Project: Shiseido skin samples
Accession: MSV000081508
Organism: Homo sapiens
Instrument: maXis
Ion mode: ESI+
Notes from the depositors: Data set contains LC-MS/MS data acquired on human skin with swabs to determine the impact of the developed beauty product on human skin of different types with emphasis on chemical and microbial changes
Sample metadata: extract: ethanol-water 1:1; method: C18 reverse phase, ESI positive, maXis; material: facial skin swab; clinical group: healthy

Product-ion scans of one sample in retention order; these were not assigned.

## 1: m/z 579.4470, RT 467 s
M/Z          Abund
-------------------------
90.062       5
141.052      6
145.083      6
152.057      7
189.115      8
262.914      6
293.206      4
306.172      4
311.292      100
312.299      23
341.338      7
341.838      6
385.257      5
429.362      14
465.273      5
544.298      6
549.693      5
564.626      7
569.315      6
576.390      12
576.901      6
579.446      29

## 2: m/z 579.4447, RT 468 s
M/Z          Abund
-------------------------
101.062      4
127.108      4
235.100      6
283.260      4
311.296      100
312.297      25
411.345      4
412.480      5
430.358      4
473.378      5
474.388      5
533.784      5
547.632      5
576.379      8
576.874      4
579.451      25

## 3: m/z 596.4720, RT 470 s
M/Z          Abund
-------------------------
126.077      7
162.907      5
177.088      5
207.117      4
209.010      4
213.103      4
275.196      6
283.247      4
309.291      6
311.296      100
312.300      35
312.867      5
345.819      5
381.032      4
382.947      9
386.329      5
402.328      4
415.249      4
471.778      4
482.760      5
507.394      5
547.649      5
548.314      5
555.204      5
557.919      6
579.449      44
579.630      4
580.446      14
580.471      15
581.449      11
583.349      4

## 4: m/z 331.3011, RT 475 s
M/Z          Abund
-------------------------
77.005       36
97.104       36
140.994      21
141.049      43
148.093      22
149.061      26
219.066      21
230.198      25
281.063      19
283.923      32
311.879      26
312.877      27
313.296      52
314.295      8
331.301      100

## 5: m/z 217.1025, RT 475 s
M/Z          Abund
-------------------------
135.103      10
146.093      9
192.965      8
217.103      100

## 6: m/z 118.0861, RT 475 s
M/Z          Abund
-------------------------
108.879      12
118.088      100

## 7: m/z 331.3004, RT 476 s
M/Z          Abund
-------------------------
117.075      21
132.987      24
143.087      10
163.118      14
235.831      15
284.813      24
291.195      16
295.280      19
306.245      16
311.275      14
312.914      22
313.292      18
313.861      15
329.190      32
331.301      100

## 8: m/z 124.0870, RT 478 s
M/Z          Abund
-------------------------
107.058      5
124.087      100

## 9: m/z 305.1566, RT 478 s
M/Z          Abund
-------------------------
157.066      6
173.881      3
175.144      4
220.864      3
259.893      4
261.156      4
262.888      4
265.896      4
303.143      11
305.159      100

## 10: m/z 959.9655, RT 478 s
M/Z          Abund
-------------------------
233.068      37
303.819      23
309.285      33
455.292      22
556.691      22
575.374      33
629.203      18
630.615      24
713.485      24
798.913      12
847.619      20
861.665      26
941.535      26
947.589      18
955.618      30
956.878      23
957.658      17
957.912      22
957.987      67
959.958      100

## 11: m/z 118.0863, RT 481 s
M/Z          Abund
-------------------------
114.985      2
118.086      100

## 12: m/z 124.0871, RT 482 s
M/Z          Abund
-------------------------
123.002      1
123.093      11
124.040      4
124.087      100

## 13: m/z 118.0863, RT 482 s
M/Z          Abund
-------------------------
77.598       1
118.087      100

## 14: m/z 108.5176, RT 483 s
M/Z          Abund
-------------------------
100.513      100
108.521      73

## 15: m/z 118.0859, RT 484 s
M/Z          Abund
-------------------------
82.596       100

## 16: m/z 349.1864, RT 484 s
M/Z          Abund
-------------------------
113.061      13
151.110      12
244.855      11
282.844      10
287.108      16
330.200      5
331.301      10
331.367      14
332.307      13
332.375      3
349.185      100

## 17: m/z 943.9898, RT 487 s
M/Z          Abund
-------------------------
162.119      7
165.090      11
334.203      8
342.769      3
373.276      2
414.302      9
419.222      10
445.241      7
460.859      5
483.233      8
533.309      6
536.929      10
614.721      11
616.433      2
617.718      8
789.593      6
805.392      6
819.625      2
928.625      8
935.713      8
943.990      100

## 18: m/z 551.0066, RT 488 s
M/Z          Abund
-------------------------
99.079       27
115.966      34
175.007      19
263.853      13
283.260      23
284.256      21
295.126      21
311.290      100
311.332      16
312.312      45
322.869      15
327.285      33
330.962      31
343.362      4
357.878      22
370.828      16
394.805      13
423.041      34
433.239      18
472.121      22
482.989      16
486.797      19
502.708      17
517.359      26
517.834      14
533.984      19
536.480      7
536.751      19
536.951      8
537.004      32
537.514      25
541.005      35
549.424      28

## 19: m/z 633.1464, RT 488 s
M/Z          Abund
-------------------------
99.081       7
193.947      4
223.064      5
226.954      6
336.977      7
349.269      8
372.105      8
418.797      8
425.333      7
461.826      7
520.636      5
561.690      5
577.596      7
601.404      2
607.397      5
613.394      4
614.218      5
618.495      5
631.437      9
631.482      7
631.646      5
633.153      100

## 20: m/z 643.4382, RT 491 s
M/Z          Abund
-------------------------
162.900      3
167.164      1
175.163      1
207.158      2
299.156      3
321.871      1
327.194      1
359.029      1
366.210      2
367.173      2
367.314      2
377.181      1
378.214      1
390.885      2
411.304      2
467.328      2
473.380      1
538.673      1
561.343      2
589.110      1
602.035      1
612.226      2
612.428      1
623.466      2
639.936      2
641.409      3
641.460      1
641.500      2
643.438      100

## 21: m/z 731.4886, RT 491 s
M/Z          Abund
-------------------------
81.034       18
99.083       16
117.095      23
133.084      15
151.031      16
233.175      7
252.872      14
311.267      17
365.263      16
367.275      16
367.322      52
371.221      14
387.289      14
446.765      18
447.215      15
471.799      8
485.375      9
501.390      12
513.363      14
520.372      18
521.882      8
550.846      11
562.845      7
564.373      8
588.405      11
612.153      13
671.462      8
686.127      13
686.969      13
722.353      9
728.520      22
729.451      20
729.503      25
729.596      8
729.716      12
731.492      100

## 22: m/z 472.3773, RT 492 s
M/Z          Abund
-------------------------
133.098      11
137.133      7
158.116      14
163.902      5
174.025      12
196.133      15
224.169      18
236.162      7
238.184      10
281.191      6
314.290      11
332.808      12
352.811      15
375.686      6
424.781      6
454.362      15
469.232      4
472.382      100

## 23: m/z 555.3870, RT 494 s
M/Z          Abund
-------------------------
89.063       9
162.906      5
177.113      2
190.049      6
197.065      4
229.193      7
269.010      5
281.058      9
302.728      3
312.293      2
319.939      4
340.785      4
389.210      4
412.310      4
423.322      8
454.010      5
491.791      7
527.169      2
528.989      5
529.235      7
553.404      21
553.508      7
555.385      100

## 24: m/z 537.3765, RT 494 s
M/Z          Abund
-------------------------
95.011       61
101.073      78
134.090      70
135.040      87
178.004      63
184.939      72
198.954      50
232.788      10
311.003      37
312.755      16
317.070      92
371.265      50
372.288      52
380.202      29
446.924      44
480.925      18
517.397      46
526.496      34
528.084      100
529.872      83
534.408      38
535.387      43

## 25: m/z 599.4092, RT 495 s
M/Z          Abund
-------------------------
228.924      26
266.178      52
309.278      18
311.287      23
314.317      22
463.325      27
480.750      11
498.609      30
514.916      18
555.771      23
579.058      34
593.060      6
597.383      24
597.427      100
597.572      6

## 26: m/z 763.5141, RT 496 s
M/Z          Abund
-------------------------
133.084      4
207.138      5
241.103      7
243.159      4
251.189      5
308.886      5
413.258      4
482.780      6
505.389      4
615.427      7
619.467      8
620.448      6
643.469      4
661.454      12
662.443      11
664.472      5
671.466      7
689.494      17
729.526      4
730.513      5
731.493      100
732.489      23
733.488      5
733.522      12
736.294      4
745.516      5
759.515      20
760.520      53
760.580      12
761.542      25
763.522      56

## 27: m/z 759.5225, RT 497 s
M/Z          Abund
-------------------------
133.085      1
149.137      2
162.909      2
207.108      3
301.114      2
311.293      3
346.793      2
499.719      1
533.335      1
559.340      3
561.347      3
587.370      2
606.464      1
619.445      6
657.364      3
661.449      15
662.459      4
673.901      1
679.461      1
687.468      2
688.758      2
720.893      1
721.581      1
729.484      2
729.508      2
731.489      1
743.538      2
755.582      2
756.504      1
756.575      3
756.626      2
757.358      2
757.595      4
759.522      100

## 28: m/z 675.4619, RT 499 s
M/Z          Abund
-------------------------
81.031       6
152.081      7
163.147      5
267.234      5
268.819      6
271.118      8
295.072      10
305.233      4
371.253      5
444.714      5
497.413      7
510.850      6
516.687      6
520.763      5
547.334      4
583.434      4
601.418      11
602.419      12
621.632      4
641.471      4
643.438      90
644.445      33
645.431      15
646.473      8
654.925      7
658.521      6
672.477      14
673.479      36
673.550      6
675.467      100

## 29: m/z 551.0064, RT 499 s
M/Z          Abund
-------------------------
112.073      36
133.976      28
170.043      47
188.903      8
239.872      26
247.924      23
248.934      28
291.133      41
298.349      37
299.930      24
300.897      38
401.936      26
409.878      16
411.311      29
413.258      33
431.933      18
438.827      18
454.966      26
472.930      4
480.691      28
506.754      30
507.690      29
527.986      43
528.120      25
528.496      15
529.161      38
530.097      11
530.759      10
532.680      47
533.762      14
537.000      100
537.499      63
538.017      43
539.509      15
549.373      22
549.482      12

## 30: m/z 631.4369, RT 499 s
M/Z          Abund
-------------------------
81.034       7
153.047      8
282.911      7
301.213      6
372.082      8
387.160      5
415.194      6
424.728      6
441.312      6
443.222      6
455.318      9
471.258      6
480.770      6
504.728      5
507.674      5
517.691      5
537.419      4
539.400      5
541.355      6
557.390      5
558.395      10
559.417      5
591.896      5
593.273      4
599.409      70
599.934      5
600.403      13
601.422      6
601.970      4
603.793      7
628.868      6
628.964      4
629.281      9
629.458      35
631.437      100

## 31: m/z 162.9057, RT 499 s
M/Z          Abund
-------------------------
162.100      100
162.913      34

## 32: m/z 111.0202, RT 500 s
M/Z          Abund
-------------------------
92.950       39
99.893       8
100.012      49
106.014      38
109.019      100

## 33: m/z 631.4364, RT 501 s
M/Z          Abund
-------------------------
85.049       11
215.161      8
233.042      10
291.069      9
307.111      10
309.192      9
325.259      10
428.829      9
434.740      7
434.811      9
462.820      7
467.286      10
471.248      8
481.341      11
522.745      7
548.766      10
557.399      37
558.393      12
559.408      8
564.449      7
573.725      8
575.703      11
584.365      8
595.380      5
599.412      91
600.286      9
600.364      21
600.420      31
614.463      12
615.680      13
628.446      15
629.461      76
631.445      100

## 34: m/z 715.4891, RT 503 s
M/Z          Abund
-------------------------
117.088      11
140.074      16
175.143      12
185.114      27
239.146      14
260.184      21
269.244      14
305.825      22
365.281      11
371.788      13
398.776      13
437.843      10
464.766      14
492.990      10
495.404      9
516.334      11
529.368      27
563.367      8
578.995      11
616.409      18
617.417      23
617.503      11
637.575      13
668.763      7
669.669      11
685.439      15
685.487      9
694.740      11
700.511      6
710.485      9
712.560      12
712.603      13
713.483      21
713.672      19
713.984      7
715.497      100

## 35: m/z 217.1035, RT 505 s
M/Z          Abund
-------------------------
135.102      11
172.085      5
199.000      7
217.105      100

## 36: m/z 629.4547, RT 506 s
M/Z          Abund
-------------------------
177.115      12
190.901      10
240.909      9
241.095      5
244.849      5
257.107      9
257.185      9
266.173      7
284.820      9
301.123      6
379.898      7
463.075      9
470.358      6
473.831      11
487.361      17
529.367      27
530.369      5
534.635      3
542.726      8
547.021      3
557.380      6
562.803      4
591.401      3
597.446      5
599.404      5
626.611      5
627.438      40
627.481      8
629.460      100

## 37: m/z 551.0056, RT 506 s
M/Z          Abund
-------------------------
95.003       38
95.022       44
95.132       54
96.004       42
119.953      100
135.968      48
171.099      39
184.888      29
196.868      51
229.922      51
232.956      42
235.072      32
301.927      36
321.948      67
323.328      49
334.750      30
338.099      33
348.991      38
358.830      45
380.220      35
384.765      16
391.938      27
399.776      46
413.312      31
446.705      34
492.261      32
500.389      33
511.749      26
527.994      34
536.999      81
541.334      10
545.956      39
548.457      6
549.429      47
549.501      40

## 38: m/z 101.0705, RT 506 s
M/Z          Abund
-------------------------
100.090      13
101.017      22
101.071      100
101.237      5
101.262      7

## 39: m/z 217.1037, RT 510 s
M/Z          Abund
-------------------------
217.015      7
217.103      100
217.135      13
217.164      19

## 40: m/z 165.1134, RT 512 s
M/Z          Abund
-------------------------
106.904      46
124.082      100
147.091      91
